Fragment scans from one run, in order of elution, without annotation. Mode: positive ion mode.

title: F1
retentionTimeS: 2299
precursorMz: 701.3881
n	mz	Int. [%]
1	158.9639	13
2	168.0604	7
3	171.1374	5
4	184.0769	4
5	200.1746	5
6	211.1301	8
7	223.0660	12
8	226.9521	100
9	227.9564	5
10	239.0965	5
11	270.9817	5
12	281.0533	10
13	282.0507	7
14	287.0152	6
15	294.9411	26
16	297.0789	6
17	299.0622	7
18	313.2776	6
19	315.1059	26
20	319.2307	6
21	355.0708	32
22	357.0739	5
23	359.0222	10
24	360.0276	10
25	362.9271	16
26	371.0981	20
27	372.0991	7
28	409.2941	40
29	410.2942	10
30	429.0879	24
31	430.0908	11
32	430.9089	15
33	503.2447	14
34	555.3555	12
35	556.3548	5
36	563.5387	4

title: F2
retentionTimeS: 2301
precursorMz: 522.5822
n	mz	Int. [%]
1	105.0409	43
2	157.1292	52
3	177.0908	75
4	184.8900	80
5	226.9534	50
6	252.9620	45
7	266.1140	45
8	270.3217	43
9	289.1520	50
10	296.3405	55
11	298.3615	100
12	345.1309	43
13	385.2770	45
14	389.2700	52
15	399.1755	43
16	400.9872	55
17	457.2773	43
18	462.1930	45
19	498.6080	55
20	520.3882	50
21	520.5729	32

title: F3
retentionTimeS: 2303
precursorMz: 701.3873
n	mz	Int. [%]
1	120.9642	5
2	121.0998	5
3	158.9641	12
4	164.0047	5
5	166.0918	5
6	207.0321	5
7	213.1390	5
8	221.0845	5
9	223.0694	7
10	225.0490	5
11	226.9516	100
12	227.9579	7
13	266.9954	6
14	267.0910	5
15	285.1287	5
16	294.9424	19
17	297.0856	9
18	313.2269	5
19	313.2754	6
20	315.1061	12
21	316.1037	5
22	355.0699	13
23	356.0687	6
24	358.0561	5
25	359.0348	8
26	362.9302	25
27	363.9236	5
28	371.0979	10
29	409.2957	8
30	429.0835	8
31	430.0952	5
32	430.9122	15
33	445.1214	6
34	498.8947	6
35	503.2556	8
36	555.3490	7

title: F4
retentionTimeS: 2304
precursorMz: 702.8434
n	mz	Int. [%]
1	158.9643	15
2	223.0653	18
3	226.9516	100
4	227.9577	10
5	241.0034	4
6	281.0500	7
7	282.0545	5
8	294.9399	7
9	297.0815	8
10	300.0613	7
11	315.1090	8
12	355.0700	18
13	356.0695	11
14	359.0354	8
15	362.9258	27
16	410.2531	4
17	429.0878	6
18	430.0931	6
19	430.9148	11
20	498.9028	5
21	503.2430	6
22	564.5390	4
23	638.3604	4

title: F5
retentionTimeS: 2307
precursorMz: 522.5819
n	mz	Int. [%]
1	105.0340	100
2	177.0887	46
3	270.3135	69
4	341.2940	41
5	345.1293	62
6	371.1780	62
7	380.1343	49
8	425.2126	49

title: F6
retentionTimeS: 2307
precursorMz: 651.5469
n	mz	Int. [%]
1	115.0870	100
2	116.0892	9
3	135.1193	6
4	151.1576	6
5	158.9635	16
6	159.0814	9
7	160.0821	6
8	237.2201	5
9	242.9266	9
10	263.2383	6
11	264.2670	7
12	265.2509	7
13	282.2786	8
14	308.3012	7
15	333.2908	15
16	334.2951	5
17	351.3011	77
18	352.3023	16
19	353.2946	11
20	359.3120	11
21	369.3107	69
22	370.3079	11
23	371.3259	12
24	377.3179	50
25	378.3113	12
26	379.3168	8
27	387.3260	21
28	395.3277	61
29	396.3368	11
30	397.3376	6
31	413.3369	17
32	414.3368	6
33	634.5483	10
34	648.5341	7
35	649.4502	84
36	649.5323	8

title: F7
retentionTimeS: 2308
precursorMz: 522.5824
n	mz	Int. [%]
1	151.0843	48
2	156.0716	42
3	171.0172	48
4	177.0608	40
5	177.0907	100
6	178.0983	40
7	233.2237	46
8	260.0506	50
9	265.1772	40
10	298.3478	27
11	377.1898	46
12	399.4555	60
13	407.2185	46
14	519.3270	42
15	520.5685	46

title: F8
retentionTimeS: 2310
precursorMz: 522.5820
n	mz	Int. [%]
1	105.0388	28
2	106.0397	28
3	123.0422	34
4	135.0047	27
5	153.0557	28
6	177.0894	100
7	200.9573	28
8	225.0372	26
9	270.3178	28
10	271.3158	27
11	298.3423	24
12	316.1794	28
13	346.1250	28
14	375.2267	28
15	399.1816	41
16	505.3167	26

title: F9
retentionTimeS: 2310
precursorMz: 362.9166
n	mz	Int. [%]
1	119.0864	8
2	149.0261	8
3	153.0680	8
4	158.9640	100
5	200.9542	8
6	203.0545	8
7	220.0391	7
8	226.9505	21
9	227.9568	8
10	236.1479	7
11	252.1528	9
12	269.3053	7
13	349.3472	9
14	360.3639	7
15	360.4347	9
16	361.2336	15

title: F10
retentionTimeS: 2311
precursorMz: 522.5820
n	mz	Int. [%]
1	166.1251	35
2	177.0927	100
3	178.0995	33
4	181.0224	26
5	202.9781	28
6	207.1037	25
7	217.1464	24
8	268.2492	29
9	313.2692	24
10	330.2490	25
11	345.1291	25
12	385.1792	24
13	399.1822	24
14	463.3562	29
15	519.3452	26
16	519.3867	24
17	520.4152	25

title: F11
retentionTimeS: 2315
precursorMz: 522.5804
n	mz	Int. [%]
1	83.9638	46
2	123.0427	44
3	123.1170	46
4	177.0918	100
5	252.8782	26
6	270.2526	37
7	345.1308	35
8	389.2368	43
9	400.1872	43
10	401.1743	50
11	455.2257	35
12	519.3725	46
13	520.3926	35

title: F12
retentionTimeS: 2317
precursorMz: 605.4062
n	mz	Int. [%]
1	135.0071	42
2	138.9798	48
3	146.9869	40
4	158.9678	37
5	172.9809	48
6	193.0846	40
7	199.0090	42
8	200.9537	33
9	226.9490	100
10	281.1073	40
11	282.2787	46
12	344.9756	40
13	467.3033	31
14	603.1949	48
15	603.3674	46
16	603.4999	33

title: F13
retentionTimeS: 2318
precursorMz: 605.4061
n	mz	Int. [%]
1	129.9889	38
2	158.9635	39
3	180.9865	44
4	181.9868	41
5	197.9724	33
6	200.9553	100
7	226.9555	97
8	248.0617	36
9	265.9617	75
10	294.9428	34
11	315.0913	31
12	355.0734	25
13	419.3247	36
14	515.3245	34
15	603.3632	33

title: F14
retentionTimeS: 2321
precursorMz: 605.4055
n	mz	Int. [%]
1	120.9861	38
2	135.0949	35
3	200.9495	100
4	201.9511	36
5	226.1483	38
6	226.9567	29
7	265.9634	56
8	325.1593	38
9	332.2358	40
10	336.9350	35
11	401.3176	38
12	417.3076	35
13	593.3608	40
14	602.5602	36
15	603.3607	65
16	603.8738	40

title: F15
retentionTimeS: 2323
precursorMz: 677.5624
n	mz	Int. [%]
1	97.0727	8
2	115.0865	100
3	116.0897	10
4	127.1167	9
5	132.9861	10
6	133.0979	21
7	141.0643	17
8	141.0808	10
9	142.0650	9
10	152.1517	8
11	165.0938	8
12	190.0955	8
13	200.9550	16
14	226.9517	14
15	227.9565	9
16	255.1612	8
17	263.2357	23
18	264.2356	8
19	265.9644	15
20	270.9783	15
21	273.1858	11
22	280.2642	9
23	308.9027	8
24	316.2711	8
25	333.3013	8
26	338.3706	9
27	360.2986	12
28	377.3171	90
29	378.3141	23
30	395.3288	92
31	396.3306	33
32	397.3334	19
33	413.3397	13
34	414.3443	9
35	415.3396	9
36	675.5483	12

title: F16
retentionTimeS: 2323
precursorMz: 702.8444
n	mz	Int. [%]
1	111.1155	4
2	137.0721	5
3	147.0494	4
4	153.1639	5
5	158.9644	25
6	165.0938	4
7	200.9480	4
8	226.9528	100
9	227.9542	12
10	294.9422	19
11	295.9427	5
12	307.1996	4
13	331.2143	5
14	341.0203	5
15	355.0805	6
16	358.0865	4
17	360.0231	4
18	362.9289	35
19	364.2725	4
20	372.1054	9
21	373.1015	5
22	391.2515	5
23	424.3149	5
24	430.9108	10
25	512.3719	5
26	544.3531	4
27	563.5323	4
28	564.5493	7
29	566.8791	4
30	607.5191	4
31	631.2967	5
32	667.4258	5
33	699.3555	11
34	699.5601	8
35	700.3623	22
36	700.5637	6

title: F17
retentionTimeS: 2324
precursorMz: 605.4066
n	mz	Int. [%]
1	129.9865	20
2	134.0867	26
3	158.9644	27
4	181.0035	21
5	197.9750	31
6	200.9523	88
7	212.1964	21
8	226.9497	19
9	265.9606	100
10	282.1012	22
11	299.0503	24
12	317.1981	22
13	457.2509	22
14	601.2178	21
15	603.3718	74

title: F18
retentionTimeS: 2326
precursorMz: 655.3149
n	mz	Int. [%]
1	115.0915	100
2	158.9640	33
3	183.1718	36
4	193.0708	33
5	198.0425	38
6	203.0611	43
7	226.9511	67
8	264.2430	28
9	267.9758	33
10	273.1730	36
11	284.2968	41
12	297.2757	48
13	311.3033	29
14	315.1959	33
15	315.2274	28
16	333.9488	36
17	351.3009	28
18	352.3061	26
19	360.0424	47
20	369.2956	33
21	370.3193	29
22	377.3176	24
23	378.3152	43
24	383.2696	33
25	396.3391	34
26	425.3195	38
27	590.4149	36
28	608.8879	33
29	639.6381	36
30	651.5681	57
31	652.5718	28
32	653.3275	26
33	653.4277	31
34	653.5713	33

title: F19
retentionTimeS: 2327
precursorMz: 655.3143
n	mz	Int. [%]
1	115.0861	100
2	123.1236	38
3	133.0987	50
4	145.0647	37
5	147.0486	38
6	147.1172	42
7	148.0507	48
8	192.0775	67
9	222.1030	42
10	226.9536	65
11	227.2022	37
12	243.9266	37
13	266.2762	44
14	315.1940	58
15	325.3030	37
16	334.3030	37
17	336.9242	37
18	351.3019	27
19	352.3066	44
20	353.2966	40
21	369.3097	27
22	377.3218	38
23	387.3132	58
24	389.3037	37
25	394.3101	37
26	395.3316	29
27	396.3362	33
28	407.2941	33
29	414.3480	40
30	652.5470	44
31	653.3329	31
32	653.4147	77

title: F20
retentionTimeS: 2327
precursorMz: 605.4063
n	mz	Int. [%]
1	111.1220	43
2	129.9904	34
3	147.0641	34
4	155.0128	36
5	189.0964	33
6	197.9769	40
7	226.9496	34
8	233.1146	100
9	251.1248	33
10	265.9606	60
11	321.2496	22
12	336.9315	52
13	346.2438	36
14	351.2977	47
15	355.0628	43
16	379.1855	47
17	403.2420	24
18	588.4310	34
19	602.4870	24
20	603.3027	33
21	603.3744	52
22	603.5909	43

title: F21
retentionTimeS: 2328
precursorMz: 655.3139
n	mz	Int. [%]
1	98.0607	43
2	115.0933	34
3	132.9885	41
4	134.0997	36
5	148.0471	34
6	175.1004	34
7	185.0739	34
8	200.9457	36
9	226.9548	100
10	270.9683	28
11	283.2730	40
12	284.2967	33
13	317.1985	34
14	336.9276	45
15	350.2026	47
16	351.2981	71
17	353.3238	26
18	369.3148	41
19	370.3232	69
20	377.3096	33
21	378.3168	26
22	381.2556	22
23	395.3275	29
24	396.3266	45
25	397.3352	36
26	401.9552	34
27	485.2715	33
28	585.4198	45
29	612.5831	33
30	620.5866	36
31	651.5829	22
32	652.5735	41

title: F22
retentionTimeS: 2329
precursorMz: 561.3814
n	mz	Int. [%]
1	157.1192	43
2	175.1294	48
3	189.9860	41
4	226.9546	63
5	349.2310	83
6	360.3140	41
7	407.2727	41
8	407.3229	46
9	431.7612	41
10	559.1505	52
11	559.3419	35
12	559.3797	100
13	559.5167	63

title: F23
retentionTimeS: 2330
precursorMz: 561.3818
n	mz	Int. [%]
1	153.1248	68
2	200.9606	64
3	217.1437	61
4	265.9584	77
5	349.2336	68
6	359.0548	64
7	464.3502	68
8	559.1340	81
9	559.3904	100
10	559.5120	55

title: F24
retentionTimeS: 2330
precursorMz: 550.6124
n	mz	Int. [%]
1	129.9858	53
2	162.1386	72
3	193.0544	94
4	200.9538	47
5	209.0391	47
6	210.0560	53
7	211.0254	58
8	226.1365	72
9	226.9504	47
10	233.1154	36
11	279.0842	64
12	296.3338	100
13	297.3376	64
14	298.3410	56
15	381.2676	64
16	411.2091	61
17	431.3816	53
18	461.3301	58
19	481.2529	81
20	511.1582	53
21	519.3412	64
22	547.2156	58
23	548.6070	42

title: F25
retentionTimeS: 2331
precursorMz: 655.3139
n	mz	Int. [%]
1	115.0873	47
2	137.0921	61
3	140.9605	69
4	147.0471	100
5	148.0519	61
6	149.0455	44
7	158.9670	58
8	167.0593	83
9	176.9735	64
10	191.0893	53
11	226.9465	53
12	282.2820	53
13	297.2824	92
14	298.2740	56
15	311.2963	53
16	312.0913	56
17	312.2951	69
18	325.3135	58
19	372.1824	58
20	377.3194	61
21	381.2695	53
22	382.0830	58
23	395.3252	61
24	396.3327	92
25	430.9253	56
26	641.4495	61
27	652.5798	36
28	653.3431	81
29	653.4301	44
30	653.5950	42
31	653.7767	36

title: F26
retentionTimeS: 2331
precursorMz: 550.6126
n	mz	Int. [%]
1	141.0526	62
2	209.0461	85
3	293.1486	59
4	298.3488	79
5	299.3606	59
6	359.9592	56
7	393.1104	59
8	481.2513	94
9	481.2762	97
10	482.2704	65
11	548.6222	100

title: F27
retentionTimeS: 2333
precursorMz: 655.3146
n	mz	Int. [%]
1	48.0509	49
2	115.0866	51
3	133.0961	81
4	135.0046	44
5	146.0696	44
6	147.0445	79
7	158.9655	88
8	192.0826	44
9	226.9469	42
10	233.1019	51
11	264.2677	51
12	268.2650	49
13	295.0919	49
14	311.2905	51
15	338.9631	51
16	346.2356	47
17	347.2760	49
18	359.3026	70
19	369.3156	54
20	377.3292	40
21	387.3163	44
22	394.3053	54
23	397.3633	44
24	413.3262	44
25	471.2170	49
26	652.5794	79
27	653.4261	100

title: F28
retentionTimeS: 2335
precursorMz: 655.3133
n	mz	Int. [%]
1	134.9954	43
2	149.0460	57
3	158.9609	50
4	174.1359	55
5	226.9494	100
6	227.1958	50
7	265.9574	41
8	295.1091	43
9	297.2856	82
10	312.3089	57
11	315.1899	43
12	326.3038	61
13	351.3270	45
14	352.3041	43
15	365.1325	41
16	381.2614	30
17	395.3317	41
18	397.3390	36
19	415.0356	50
20	536.8727	45
21	652.5731	61
22	653.4244	41

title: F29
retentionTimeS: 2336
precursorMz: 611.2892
n	mz	Int. [%]
1	132.9862	26
2	133.0825	22
3	133.0986	26
4	135.0045	26
5	147.0809	23
6	158.9615	26
7	189.1045	31
8	195.0763	29
9	200.9528	59
10	213.0056	24
11	221.0793	48
12	223.0788	22
13	226.9548	28
14	227.9700	24
15	233.1088	28
16	234.1151	15
17	239.0994	50
18	240.1019	17
19	255.0947	24
20	266.9969	26
21	270.9795	60
22	282.0435	21
23	283.2604	27
24	309.1985	22
25	329.2517	16
26	343.2148	21
27	355.0691	100
28	356.0660	38
29	357.0677	17
30	361.1637	22
31	474.3437	24
32	511.3751	22
33	512.3951	17
34	599.3113	17
35	609.3079	15
36	609.3909	44

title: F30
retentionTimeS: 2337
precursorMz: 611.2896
n	mz	Int. [%]
1	135.0043	61
2	147.0496	21
3	149.0429	20
4	193.0708	18
5	200.9548	39
6	221.0847	19
7	223.0745	16
8	226.9496	38
9	234.1114	20
10	270.9783	29
11	271.9856	19
12	272.9956	19
13	281.0426	15
14	282.3055	20
15	299.0564	22
16	355.0713	100
17	356.0702	39
18	357.0769	18
19	359.0847	19
20	361.1941	18
21	416.0417	13
22	435.2224	22
23	465.2545	21
24	511.3693	12
25	516.3319	20
26	593.1576	19
27	609.3458	14
28	609.3901	42

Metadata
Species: Pseudomonas aeruginosa
MS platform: maXis
Preparation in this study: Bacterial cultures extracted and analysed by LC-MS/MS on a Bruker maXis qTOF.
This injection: strain: PAO1; genotype: wild type
Study: Paeruginosa PAO1 - PhzF2 metabolomics
